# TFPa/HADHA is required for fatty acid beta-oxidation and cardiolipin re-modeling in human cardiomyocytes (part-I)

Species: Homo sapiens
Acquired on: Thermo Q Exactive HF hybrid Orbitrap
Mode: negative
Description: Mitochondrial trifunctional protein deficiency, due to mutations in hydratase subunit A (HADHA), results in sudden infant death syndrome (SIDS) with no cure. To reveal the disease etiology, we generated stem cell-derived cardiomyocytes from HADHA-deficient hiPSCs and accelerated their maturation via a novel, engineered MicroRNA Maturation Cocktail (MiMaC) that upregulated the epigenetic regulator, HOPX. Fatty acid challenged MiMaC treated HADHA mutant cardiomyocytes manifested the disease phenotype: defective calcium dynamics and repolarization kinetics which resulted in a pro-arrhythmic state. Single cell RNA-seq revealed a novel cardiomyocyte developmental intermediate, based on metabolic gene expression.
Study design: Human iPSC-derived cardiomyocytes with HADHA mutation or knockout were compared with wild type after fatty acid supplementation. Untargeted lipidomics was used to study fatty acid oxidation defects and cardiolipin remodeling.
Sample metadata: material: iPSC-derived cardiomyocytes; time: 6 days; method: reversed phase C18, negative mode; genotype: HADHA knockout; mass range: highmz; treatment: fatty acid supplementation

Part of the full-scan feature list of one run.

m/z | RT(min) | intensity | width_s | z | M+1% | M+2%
1560.025 | 0.62 | 2.6e4 | 2 | 1 | 100 | 52
1535.981 | 0.62 | 6.1e4 | 3 | 1 | 97 | 81
1875.256 | 0.62 | 3.2e4 | 2 | 1 | 136 | 84
1911.232 | 0.62 | 2.2e4 | 2 | 1 | 144 | -
1546.010 | 0.62 | 1.8e4 | 2 | 1 | 115 | 51
1386.031 | 1.02 | 2.9e4 | 2 | 1 | 58 | 22
1359.007 | 1.02 | 2.4e4 | 2 | 1 | 84 | 72
1385.035 | 1.02 | 2.1e4 | 2 | - | - | -
1383.054 | 1.02 | 1.9e4 | 2 | 1 | 94 | -
1438.815 | 1.19 | 2.6e4 | 2 | 1 | 73 | 32
1416.833 | 1.19 | 2.1e4 | 2 | 1 | 80 | 40
1282.998 | 1.27 | 2.2e4 | 2 | - | - | -
1284.000 | 1.28 | 2.4e4 | 2 | 1 | 52 | 20
1339.050 | 1.42 | 2.4e4 | 2 | 1 | 39 | -
1337.047 | 1.42 | 3.8e4 | 2 | 1 | 108 | -
1419.058 | 1.42 | 1.8e4 | 2 | 1 | 105 | 88
1335.070 | 1.43 | 2.2e4 | 2 | 1 | 92 | -
1311.022 | 1.43 | 2.1e4 | 2 | 1 | 83 | 68
1318.008 | 3.11 | 1.8e4 | 2 | 1 | 67 | 40
1443.029 | 3.11 | 1.7e4 | 2 | - | - | -
1278.014 | 3.11 | 7.8e4 | 1 | 1 | 80 | 40
1284.032 | 3.11 | 5.8e4 | 1 | 1 | 83 | 38
1360.018 | 3.11 | 5.3e4 | 2 | 1 | 80 | 40
1202.029 | 3.11 | 5.2e4 | 1 | 1 | 83 | 37
1366.038 | 3.11 | 2.4e4 | 1 | 1 | 86 | 39
1295.988 | 3.11 | 2.2e4 | 1 | 1 | 83 | 73
1584.269 | 3.11 | 2.1e4 | 1 | 1 | 101 | 66
1465.984 | 3.11 | 2.1e4 | 2 | 1 | 77 | 44
1324.027 | 3.11 | 2.0e4 | 2 | 1 | 74 | 42
1377.990 | 3.11 | 1.9e4 | 2 | 1 | 82 | -
1241.733 | 3.11 | 2.0e4 | 2 | 1 | 68 | 23
1442.025 | 3.11 | 1.7e4 | 2 | - | - | -
1216.632 | 3.32 | 4.2e4 | 3 | - | - | -
1833.722 | 3.32 | 7.7e4 | 3 | - | - | -
1785.723 | 3.32 | 2.3e4 | 2 | 1 | 129 | -
1219.655 | 3.33 | 2.7e4 | 2 | 1 | 88 | 40
1873.767 | 3.33 | 4.3e4 | 2 | 1 | 44 | 13
1871.761 | 3.34 | 5.1e4 | 2 | 1 | 138 | -
1787.729 | 3.35 | 1.8e4 | 2 | 1 | 43 | -
1834.724 | 3.35 | 2.1e4 | 3 | 1 | 33 | -
1699.847 | 3.35 | 1.8e4 | 1 | 1 | 111 | 61
1247.323 | 3.35 | 3.2e4 | 1 | 1 | 61 | 27
1209.546 | 3.35 | 3.0e4 | 3 | 1 | 82 | 40
1517.499 | 3.35 | 2.1e4 | 1 | 1 | 106 | 53
1223.562 | 3.35 | 1.7e4 | 3 | 1 | 85 | 47
1215.630 | 3.35 | 4.8e4 | 2 | - | - | -
1217.635 | 3.36 | 2.0e4 | 4 | - | - | -
1509.966 | 3.56 | 2.6e4 | 2 | - | - | -
1511.976 | 3.56 | 1.7e4 | 2 | 1 | 61 | -
1510.969 | 3.57 | 2.3e4 | 2 | - | - | -
1487.984 | 3.57 | 2.4e4 | 2 | 1 | 95 | 52
1583.976 | 3.57 | 2.8e4 | 3 | 1 | 79 | -
1617.936 | 3.57 | 2.4e4 | 2 | 1 | 91 | -
1641.986 | 3.57 | 2.2e4 | 2 | 1 | 92 | 64
1639.034 | 3.58 | 3.7e4 | 2 | - | - | -
1660.016 | 3.58 | 2.9e4 | 2 | 1 | 110 | 57
1717.982 | 3.58 | 1.8e4 | 2 | 1 | 72 | -
1631.976 | 3.58 | 4.2e4 | 2 | 1 | 102 | -
1753.940 | 3.58 | 1.7e4 | 2 | - | - | -
1693.006 | 3.58 | 5.7e4 | 2 | - | - | -
1695.977 | 3.58 | 3.7e4 | 2 | - | - | -
1685.984 | 3.58 | 1.8e4 | 2 | 1 | 95 | -
1667.954 | 3.59 | 6.2e4 | 2 | 1 | 86 | 77
1692.004 | 3.59 | 5.3e4 | 2 | - | - | -
1694.977 | 3.59 | 4.3e4 | 2 | - | - | -
1634.997 | 3.59 | 3.6e4 | 2 | - | - | -
1694.009 | 3.59 | 3.5e4 | 4 | - | - | -
1476.993 | 3.59 | 2.5e4 | 2 | 1 | 107 | 51
1713.983 | 3.59 | 2.2e4 | 2 | 1 | 109 | 97
1696.983 | 3.59 | 2.1e4 | 2 | - | - | -
1707.968 | 3.59 | 1.9e4 | 2 | 1 | 80 | 58
1774.008 | 3.59 | 1.9e4 | 2 | 1 | 118 | -
1752.938 | 3.59 | 1.8e4 | 2 | - | - | -
1645.959 | 3.61 | 3.4e4 | 1 | - | - | -
1636.010 | 3.61 | 6.4e4 | 3 | 1 | 96 | -
1670.972 | 3.61 | 5.1e4 | 3 | 1 | 93 | 50
1535.980 | 3.61 | 3.0e4 | 3 | 1 | 99 | -
1663.022 | 3.61 | 1.9e4 | 1 | 1 | 59 | -
1695.016 | 3.62 | 3.4e4 | 1 | 1 | 142 | -
1641.056 | 3.62 | 3.4e4 | 2 | 1 | 48 | 16
1408.929 | 3.62 | 3.0e4 | 2 | 1 | 91 | 34
1430.913 | 3.62 | 2.5e4 | 2 | 1 | 98 | 73
1711.989 | 3.62 | 2.3e4 | 2 | 1 | 102 | -
1743.984 | 3.62 | 2.0e4 | 2 | - | - | -
1749.996 | 3.62 | 1.8e4 | 3 | 1 | 78 | -
1646.972 | 3.62 | 9.6e4 | 2 | - | - | -
1513.998 | 3.62 | 8.3e4 | 2 | 1 | 89 | 45
1637.995 | 3.62 | 7.3e4 | 1 | 1 | 82 | -
1577.962 | 3.62 | 4.1e4 | 2 | 1 | 84 | 81
1607.970 | 3.62 | 3.7e4 | 3 | - | - | -
1681.942 | 3.62 | 2.8e4 | 2 | 1 | 84 | -
1706.946 | 3.62 | 2.3e4 | 3 | - | - | -
1619.949 | 3.63 | 1.3e5 | 2 | 1 | 92 | 77
1583.973 | 3.63 | 1.2e5 | 2 | 1 | 87 | -
1665.977 | 3.63 | 5.3e4 | 2 | 1 | 105 | -
1382.904 | 3.63 | 5.2e4 | 2 | 1 | 101 | 60
1726.008 | 3.63 | 4.5e4 | 2 | 1 | 96 | -
1720.012 | 3.63 | 4.4e4 | 2 | 1 | 76 | 45
1659.968 | 3.63 | 4.0e4 | 2 | 1 | 103 | 91
1629.976 | 3.63 | 3.4e4 | 2 | 1 | 76 | -
1540.248 | 3.63 | 3.1e4 | 2 | 1 | 85 | 49
1340.859 | 3.63 | 2.4e4 | 2 | 1 | 106 | 51
1268.818 | 3.63 | 2.3e4 | 2 | 1 | 89 | 41
1605.951 | 3.63 | 2.0e4 | 2 | 1 | 94 | -
1487.983 | 3.63 | 1.9e4 | 2 | 1 | 113 | 54
1690.982 | 3.63 | 1.8e4 | 3 | - | - | -
1293.844 | 3.63 | 1.7e4 | 2 | 1 | 111 | 75
1647.978 | 3.64 | 9.5e4 | 3 | 1 | 53 | 31
1718.020 | 3.64 | 3.9e4 | 3 | 1 | 89 | -
1608.975 | 3.64 | 3.0e4 | 3 | - | - | -
1701.947 | 3.64 | 2.6e4 | 2 | 1 | 94 | 105
1683.959 | 3.64 | 2.6e4 | 2 | - | - | -
1641.931 | 3.64 | 2.3e4 | 2 | 1 | 79 | -
1698.022 | 3.64 | 2.3e4 | 2 | 1 | 39 | -
1728.971 | 3.64 | 2.2e4 | 2 | 1 | 97 | 58
1728.003 | 3.64 | 2.1e4 | 2 | - | - | -
1747.985 | 3.64 | 1.7e4 | 3 | - | - | -
1626.013 | 3.64 | 3.5e4 | 2 | 1 | 92 | 63
1740.002 | 3.64 | 2.3e4 | 2 | 1 | 102 | 102
1271.689 | 3.67 | 1.8e4 | 2 | - | - | -
1225.663 | 3.68 | 2.9e4 | 3 | 1 | 57 | 61
1249.707 | 3.68 | 7.6e4 | 2 | 1 | 68 | -
1331.712 | 3.68 | 1.8e4 | 3 | 1 | 69 | 28
1588.011 | 3.73 | 2.9e4 | 2 | - | - | -
1213.746 | 3.73 | 2.8e4 | 2 | 1 | 69 | 23
1700.023 | 3.73 | 2.6e4 | 3 | 1 | 83 | 56
1674.003 | 3.73 | 1.8e4 | 3 | - | - | -
1592.045 | 3.74 | 7.5e4 | 3 | 1 | 101 | 45
1614.028 | 3.74 | 7.3e4 | 2 | 1 | 90 | 97
1695.860 | 3.74 | 1.9e4 | 2 | 1 | 111 | 69
1671.985 | 3.74 | 1.7e4 | 2 | 1 | 106 | -
1473.350 | 3.75 | 2.2e4 | 2 | - | - | -
1617.048 | 3.76 | 5.4e4 | 4 | 1 | 56 | 21
1970.213 | 3.76 | 4.6e4 | 2 | 1 | 115 | -
1516.843 | 3.76 | 2.5e4 | 2 | 1 | 88 | -
1678.047 | 3.76 | 2.0e4 | 4 | 1 | 88 | 40
1236.686 | 3.77 | 9.8e4 | 2 | 1 | 75 | 33
1301.701 | 3.77 | 7.1e4 | 2 | 1 | 71 | 27
1249.681 | 3.77 | 6.2e4 | 2 | 1 | 60 | 26
1291.674 | 3.77 | 5.1e4 | 2 | 1 | 77 | 75
1994.212 | 3.77 | 4.3e4 | 2 | 1 | 107 | 57
1638.028 | 3.77 | 4.2e4 | 4 | 1 | 101 | -
1337.698 | 3.77 | 4.2e4 | 2 | 1 | 76 | 28
1231.652 | 3.77 | 4.1e4 | 2 | 1 | 83 | -
1271.663 | 3.77 | 4.0e4 | 2 | 1 | 62 | 26
1948.231 | 3.77 | 3.6e4 | 2 | 1 | 99 | 59
1277.675 | 3.77 | 3.2e4 | 2 | 1 | 81 | 41
1331.685 | 3.77 | 3.2e4 | 2 | 1 | 68 | 43
1294.652 | 3.77 | 3.2e4 | 2 | 1 | 56 | 40
1662.028 | 3.77 | 2.6e4 | 2 | - | - | -
1241.676 | 3.77 | 2.5e4 | 2 | 1 | 60 | 37
1313.653 | 3.77 | 2.3e4 | 3 | 1 | 75 | 43
1207.627 | 3.77 | 2.3e4 | 2 | 1 | 74 | -
1267.625 | 3.77 | 2.1e4 | 2 | - | - | -
1318.688 | 3.77 | 2.0e4 | 2 | 1 | 78 | 31
1323.683 | 3.77 | 1.9e4 | 2 | 1 | 72 | 34
1253.634 | 3.77 | 1.8e4 | 2 | 1 | 72 | -
1383.707 | 3.77 | 1.8e4 | 2 | 1 | 63 | -
1353.670 | 3.77 | 1.7e4 | 2 | 1 | 74 | 50
1397.723 | 3.77 | 2.3e4 | 2 | 1 | 72 | -
1269.621 | 3.77 | 1.8e4 | 3 | - | - | -
1663.033 | 3.78 | 2.1e4 | 2 | 1 | 68 | -
1591.038 | 3.78 | 2.1e4 | 2 | - | - | -
1612.016 | 3.78 | 1.8e4 | 2 | 1 | 89 | -
1595.993 | 3.83 | 3.3e4 | 1 | 1 | 93 | -
1571.950 | 3.83 | 2.9e4 | 2 | 1 | 80 | 68
1535.968 | 3.83 | 2.3e4 | 2 | 1 | 88 | -
1621.962 | 3.84 | 5.6e4 | 2 | 1 | 88 | -
1585.987 | 3.84 | 4.7e4 | 2 | 1 | 92 | -
1649.988 | 3.84 | 4.4e4 | 3 | - | - | -
1728.025 | 3.84 | 2.7e4 | 2 | 1 | 86 | 37
1667.980 | 3.84 | 2.3e4 | 2 | 1 | 83 | -
1259.726 | 3.84 | 2.2e4 | 3 | 1 | 77 | 37
1464.067 | 3.84 | 2.1e4 | 2 | 1 | 76 | 39
1661.991 | 3.84 | 2.1e4 | 2 | 1 | 85 | -
1668.982 | 3.84 | 1.8e4 | 3 | - | - | -
1646.014 | 3.84 | 7.1e4 | 2 | 1 | 97 | -
1643.063 | 3.84 | 3.4e4 | 3 | - | - | -
1578.016 | 3.84 | 1.7e4 | 2 | - | - | -
1715.004 | 3.84 | 1.7e4 | 2 | - | - | -
1579.976 | 3.85 | 2.0e4 | 2 | 1 | 86 | -
1408.922 | 3.85 | 1.7e4 | 2 | 1 | 93 | 51
1636.009 | 3.85 | 3.7e4 | 2 | 1 | 109 | 70
1629.031 | 3.85 | 2.5e4 | 4 | - | - | -
1690.012 | 3.85 | 1.9e4 | 2 | 1 | 99 | -
1670.028 | 3.86 | 2.6e4 | 2 | 1 | 87 | -
1696.034 | 3.86 | 5.7e4 | 3 | 1 | 100 | -
1671.982 | 3.86 | 5.0e4 | 2 | 1 | 91 | 73
1640.044 | 3.86 | 1.1e5 | 3 | - | - | -
1620.067 | 3.86 | 9.2e4 | 5 | 1 | 36 | -
1642.056 | 3.86 | 7.1e4 | 3 | - | - | -
1699.007 | 3.86 | 4.5e4 | 2 | 1 | 103 | 71
1722.031 | 3.86 | 2.3e4 | 4 | - | - | -
1719.017 | 3.86 | 1.9e4 | 4 | 1 | 106 | -
1778.039 | 3.86 | 1.7e4 | 2 | 1 | 79 | -
1641.048 | 3.87 | 1.0e5 | 3 | - | - | -
1723.037 | 3.87 | 2.1e4 | 3 | - | - | -
1680.072 | 3.87 | 1.8e4 | 1 | - | - | -
1674.998 | 3.88 | 5.4e4 | 2 | 1 | 100 | -
1644.075 | 3.88 | 4.6e4 | 3 | 1 | 88 | 52
1612.005 | 3.88 | 3.5e4 | 2 | 1 | 78 | -
1679.050 | 3.88 | 2.6e4 | 3 | - | - | -
1693.996 | 3.88 | 2.2e4 | 4 | 1 | 89 | -
1540.010 | 3.89 | 1.1e5 | 2 | 1 | 90 | -
1698.038 | 3.89 | 5.0e4 | 4 | 1 | 78 | -
1639.032 | 3.89 | 2.7e4 | 2 | - | - | -
1706.983 | 3.89 | 2.7e4 | 1 | - | - | -
1748.010 | 3.89 | 1.8e4 | 2 | - | - | -
1735.981 | 3.89 | 1.7e4 | 4 | 1 | 73 | -
1671.011 | 3.89 | 4.9e4 | 4 | 1 | 141 | -
1510.024 | 3.89 | 3.9e4 | 2 | 1 | 91 | 51
1687.989 | 3.89 | 2.4e4 | 2 | - | - | -
1692.020 | 3.89 | 2.2e4 | 2 | 1 | 68 | -
1521.038 | 3.90 | 1.1e5 | 2 | - | - | -
1235.727 | 3.90 | 1.7e4 | 2 | 1 | 67 | -
1659.984 | 3.90 | 1.9e4 | 3 | - | - | -
1546.233 | 3.90 | 6.6e4 | 2 | - | - | -
1634.004 | 3.90 | 5.3e4 | 3 | - | - | -
1666.999 | 3.90 | 2.9e4 | 2 | - | - | -
1683.960 | 3.90 | 1.7e4 | 2 | - | - | -
1546.817 | 3.91 | 2.6e4 | 1 | - | - | -
1270.835 | 3.91 | 2.2e4 | 3 | 1 | 93 | -
1529.016 | 3.91 | 2.0e4 | 2 | 1 | 85 | 34
1651.007 | 3.91 | 1.2e5 | 3 | - | - | -
1583.003 | 3.91 | 8.0e4 | 2 | 1 | 52 | -
1663.992 | 3.91 | 7.5e4 | 3 | 1 | 85 | -
1544.743 | 3.91 | 5.8e4 | 2 | 2 | 210 | -
1579.023 | 3.91 | 5.7e4 | 2 | - | - | -
1670.009 | 3.91 | 5.3e4 | 4 | - | - | -
1527.501 | 3.91 | 4.2e4 | 1 | - | - | -
1606.057 | 3.91 | 3.8e4 | 3 | 1 | 89 | 59
1545.413 | 3.91 | 3.2e4 | 2 | - | - | -
1522.041 | 3.91 | 2.9e4 | 2 | - | - | -
1858.302 | 3.91 | 2.8e4 | 2 | 1 | 135 | 75
1926.241 | 3.91 | 2.6e4 | 2 | 1 | 121 | 92
1600.990 | 3.91 | 2.5e4 | 2 | - | - | -
1472.556 | 3.91 | 2.1e4 | 2 | - | - | -
1666.971 | 3.91 | 2.0e4 | 2 | - | - | -
1203.733 | 3.91 | 1.7e4 | 2 | - | - | -
1623.978 | 3.91 | 1.3e5 | 3 | 1 | 100 | -
1588.004 | 3.91 | 1.3e5 | 3 | 1 | 93 | -
1384.919 | 3.91 | 8.9e4 | 3 | 1 | 80 | 66
1602.006 | 3.91 | 6.8e4 | 3 | 1 | 104 | -
1730.032 | 3.91 | 6.5e4 | 3 | 1 | 83 | 57
1544.346 | 3.91 | 6.3e4 | 2 | 2 | 193 | -
1635.010 | 3.91 | 6.1e4 | 2 | - | - | -
1295.861 | 3.91 | 5.0e4 | 2 | 1 | 65 | 35
1342.872 | 3.91 | 4.0e4 | 3 | 1 | 95 | 72
1556.037 | 3.91 | 3.3e4 | 2 | 1 | 76 | -
1644.982 | 3.91 | 3.1e4 | 2 | 1 | 109 | 78
1544.678 | 3.91 | 2.9e4 | 1 | - | - | -
1418.055 | 3.91 | 2.7e4 | 3 | 1 | 93 | -
1490.004 | 3.91 | 2.6e4 | 2 | - | - | -
1245.810 | 3.91 | 2.2e4 | 1 | - | - | -
1660.987 | 3.91 | 2.1e4 | 1 | 1 | 86 | -
1745.995 | 3.91 | 1.9e4 | 2 | 1 | 112 | -
1685.973 | 3.91 | 3.3e4 | 3 | 1 | 89 | -
1555.022 | 3.91 | 1.7e4 | 1 | - | - | -
1724.015 | 3.92 | 4.8e4 | 3 | 1 | 126 | -
1407.007 | 3.92 | 7.8e4 | 2 | - | - | -
1625.980 | 3.92 | 1.1e5 | 4 | 1 | 56 | -
1705.972 | 3.92 | 2.4e4 | 2 | 1 | 89 | 99
1667.976 | 3.92 | 2.1e4 | 3 | - | - | -
1609.988 | 3.93 | 2.1e4 | 2 | 1 | 101 | -
1752.007 | 3.93 | 1.8e4 | 4 | 1 | 80 | 80
1604.023 | 3.93 | 6.6e4 | 5 | - | - | -
1408.010 | 3.93 | 6.0e4 | 2 | 1 | 50 | 13
1223.728 | 3.93 | 2.1e4 | 3 | 1 | 70 | 35
1681.950 | 3.93 | 1.7e4 | 3 | 1 | 91 | -
1489.013 | 3.93 | 1.7e4 | 2 | - | - | -
1674.020 | 3.94 | 4.7e4 | 5 | 1 | 85 | -
1709.979 | 3.94 | 5.4e4 | 3 | 1 | 103 | 82
1791.975 | 3.94 | 2.0e4 | 2 | 1 | 86 | -
1734.029 | 3.95 | 8.9e4 | 3 | 1 | 91 | 60
1737.006 | 3.95 | 4.0e4 | 4 | - | - | -
1749.992 | 3.95 | 2.3e4 | 3 | 1 | 90 | -
1758.023 | 3.95 | 2.3e4 | 3 | 1 | 80 | -
1702.043 | 3.95 | 4.1e4 | 5 | 1 | 95 | -
1878.985 | 3.95 | 2.3e4 | 3 | - | - | -
1833.018 | 3.95 | 1.9e4 | 4 | - | - | -
1688.008 | 3.96 | 8.1e4 | 3 | 1 | 91 | -
1583.058 | 3.96 | 5.4e4 | 3 | 1 | 52 | -
1622.043 | 3.96 | 5.3e4 | 1 | 1 | 84 | 39
1605.033 | 3.96 | 4.8e4 | 4 | - | - | -
1493.009 | 3.96 | 3.9e4 | 3 | 1 | 94 | 46
1843.012 | 3.96 | 3.8e4 | 3 | - | - | -
1729.027 | 3.96 | 3.4e4 | 3 | - | - | -
1536.039 | 3.96 | 3.0e4 | 2 | 1 | 140 | 55
1889.016 | 3.96 | 1.8e4 | 2 | - | - | -
1882.981 | 3.96 | 1.7e4 | 4 | - | - | -
1774.983 | 3.96 | 1.7e4 | 3 | - | - | -
1610.036 | 3.96 | 2.8e4 | 2 | - | - | -
1760.010 | 3.97 | 8.9e4 | 3 | 1 | 101 | 61
1691.034 | 3.97 | 7.0e4 | 9 | - | - | -
1902.036 | 3.97 | 5.1e4 | 3 | 1 | 82 | 56
1835.992 | 3.97 | 5.0e4 | 3 | 1 | 87 | -
1877.980 | 3.97 | 2.9e4 | 3 | - | - | -
1817.990 | 3.97 | 2.8e4 | 3 | 1 | 87 | -
1844.015 | 3.97 | 2.7e4 | 5 | - | - | -
1879.979 | 3.97 | 2.7e4 | 3 | - | - | -
1716.319 | 3.97 | 2.3e4 | 2 | 1 | 117 | 77
1465.996 | 3.97 | 9.9e4 | 2 | 1 | 80 | 43
1795.984 | 3.97 | 8.7e4 | 3 | 1 | 92 | 83
1814.015 | 3.97 | 6.1e4 | 2 | 1 | 102 | -
1842.009 | 3.97 | 4.0e4 | 3 | - | - | -
1771.968 | 3.97 | 2.7e4 | 4 | 1 | 95 | 89
1775.986 | 3.97 | 2.4e4 | 3 | - | - | -
1793.959 | 3.97 | 2.4e4 | 3 | 1 | 97 | -
1881.983 | 3.97 | 2.3e4 | 3 | - | - | -
1551.995 | 3.97 | 1.3e5 | 2 | 1 | 91 | 48
1753.997 | 3.97 | 5.3e4 | 2 | 1 | 86 | -
1896.020 | 3.97 | 3.3e4 | 2 | 1 | 99 | 53
1573.970 | 3.97 | 2.4e4 | 2 | 1 | 90 | -
1918.006 | 3.97 | 1.9e4 | 4 | 1 | 87 | 79
1532.036 | 3.97 | 1.8e4 | 1 | 1 | 60 | -
1470.926 | 3.98 | 4.4e4 | 2 | 1 | 80 | 43
1905.015 | 3.98 | 2.1e4 | 4 | 1 | 83 | -
1845.014 | 3.98 | 2.1e4 | 4 | - | - | -
1880.970 | 3.98 | 2.0e4 | 3 | - | - | -
1448.944 | 3.98 | 3.4e4 | 2 | 1 | 67 | -
1780.000 | 3.98 | 1.8e4 | 2 | - | - | -
1629.034 | 3.99 | 3.0e4 | 5 | - | - | -
1782.011 | 3.99 | 2.3e4 | 5 | 1 | 72 | -
1883.986 | 3.99 | 1.8e4 | 3 | 1 | 93 | -
1832.011 | 3.99 | 1.7e4 | 4 | - | - | -
1846.045 | 3.99 | 7.1e4 | 2 | 1 | 102 | -
1786.029 | 3.99 | 3.7e4 | 2 | - | - | -
1825.015 | 3.99 | 3.6e4 | 7 | - | - | -
1641.022 | 3.99 | 3.0e4 | 2 | - | - | -
1840.022 | 3.99 | 2.5e4 | 4 | 1 | 90 | -
1862.012 | 3.99 | 2.1e4 | 2 | 1 | 101 | 82
1662.998 | 3.99 | 1.9e4 | 2 | 1 | 107 | -
1928.048 | 3.99 | 1.8e4 | 1 | 1 | 117 | 96
1496.941 | 4.00 | 2.5e4 | 2 | 1 | 99 | -
1870.015 | 4.00 | 1.8e4 | 3 | - | - | -
1474.960 | 4.00 | 1.7e4 | 2 | 1 | 93 | -
1578.010 | 4.01 | 4.9e4 | 2 | 1 | 103 | -
1690.023 | 4.01 | 8.2e4 | 4 | - | - | -
1823.047 | 4.01 | 5.6e4 | 3 | - | - | -
1492.009 | 4.01 | 3.0e4 | 4 | - | - | -
1639.003 | 4.01 | 2.4e4 | 4 | - | - | -
1594.057 | 4.02 | 1.3e5 | 2 | - | - | -
1644.053 | 4.02 | 1.3e5 | 4 | 1 | 82 | -
1732.091 | 4.02 | 5.6e4 | 2 | 1 | 97 | 60
1806.029 | 4.02 | 4.7e4 | 3 | 1 | 94 | -
1889.030 | 4.02 | 4.1e4 | 3 | - | - | -
1767.784 | 4.02 | 3.8e4 | 3 | 2 | 114 | -
1955.067 | 4.02 | 3.1e4 | 3 | - | - | -
1223.742 | 4.02 | 2.8e4 | 2 | 1 | 70 | 22
1948.041 | 4.02 | 2.1e4 | 3 | - | - | -
1870.033 | 4.02 | 2.0e4 | 3 | - | - | -
1754.050 | 4.02 | 1.7e4 | 2 | - | - | -
1813.041 | 4.02 | 7.1e4 | 3 | 1 | 60 | 29
1875.054 | 4.02 | 6.3e4 | 3 | - | - | -
1730.067 | 4.02 | 4.7e4 | 4 | - | - | -
1209.725 | 4.02 | 4.4e4 | 2 | 1 | 82 | 41
1770.372 | 4.02 | 3.4e4 | 2 | - | - | -
1767.704 | 4.02 | 2.3e4 | 2 | 1 | 92 | -
1858.045 | 4.03 | 3.9e4 | 3 | 1 | 92 | 63
1683.347 | 4.03 | 2.8e4 | 3 | - | - | -
1682.813 | 4.03 | 2.1e4 | 2 | - | - | -
1767.842 | 4.03 | 2.0e4 | 3 | 2 | 214 | -
1888.026 | 4.03 | 3.9e4 | 3 | - | - | -
1674.073 | 4.03 | 3.4e4 | 3 | 1 | 69 | 56
1954.062 | 4.03 | 3.1e4 | 3 | - | - | -
1826.015 | 4.03 | 3.0e4 | 6 | - | - | -
1894.038 | 4.03 | 2.8e4 | 4 | 1 | 109 | 87
1949.044 | 4.03 | 2.5e4 | 3 | 1 | 55 | 59
1611.054 | 4.03 | 2.5e4 | 2 | 1 | 97 | 61
1542.026 | 4.03 | 2.5e4 | 2 | 1 | 66 | -
1479.986 | 4.03 | 2.0e4 | 14 | 1 | 70 | -
1848.016 | 4.04 | 7.2e4 | 3 | 1 | 96 | 80
1617.023 | 4.04 | 6.5e4 | 4 | 1 | 109 | -
1866.043 | 4.04 | 6.3e4 | 3 | 1 | 112 | 84
1812.040 | 4.04 | 5.7e4 | 4 | - | - | -
1728.056 | 4.04 | 5.5e4 | 3 | 1 | 109 | -
1609.060 | 4.04 | 5.1e4 | 3 | - | - | -
1786.058 | 4.04 | 5.1e4 | 3 | 1 | 94 | 71
1876.045 | 4.04 | 4.9e4 | 3 | 1 | 44 | -
1890.033 | 4.04 | 4.2e4 | 3 | 1 | 54 | 35
1808.032 | 4.04 | 4.2e4 | 3 | 1 | 73 | 57
1498.954 | 4.04 | 4.2e4 | 2 | 1 | 66 | 32
1824.041 | 4.04 | 4.1e4 | 3 | - | - | -
1731.076 | 4.04 | 3.2e4 | 4 | - | - | -
1554.008 | 4.04 | 3.0e4 | 2 | 1 | 81 | 62
1662.080 | 4.04 | 2.5e4 | 3 | 1 | 62 | -
1476.973 | 4.04 | 2.4e4 | 3 | 1 | 113 | 52
1780.045 | 4.04 | 2.4e4 | 3 | 1 | 132 | 63
1940.049 | 4.04 | 2.0e4 | 1 | 1 | 88 | 29
1588.068 | 4.04 | 1.9e4 | 2 | 1 | 98 | 56
1379.990 | 4.04 | 1.8e4 | 5 | - | - | -
1673.076 | 4.04 | 1.8e4 | 5 | - | - | -
1871.015 | 4.04 | 1.7e4 | 4 | - | - | -
1763.018 | 4.04 | 3.4e4 | 7 | - | - | -
1956.065 | 4.04 | 2.0e4 | 2 | 1 | 78 | -
1643.038 | 4.05 | 1.2e5 | 3 | - | - | -
1816.068 | 4.05 | 6.0e4 | 2 | 1 | 98 | -
1640.085 | 4.05 | 4.7e4 | 2 | 1 | 126 | 71
1472.072 | 4.05 | 3.8e4 | 2 | 1 | 91 | 45
1508.055 | 4.05 | 2.7e4 | 2 | 1 | 90 | -
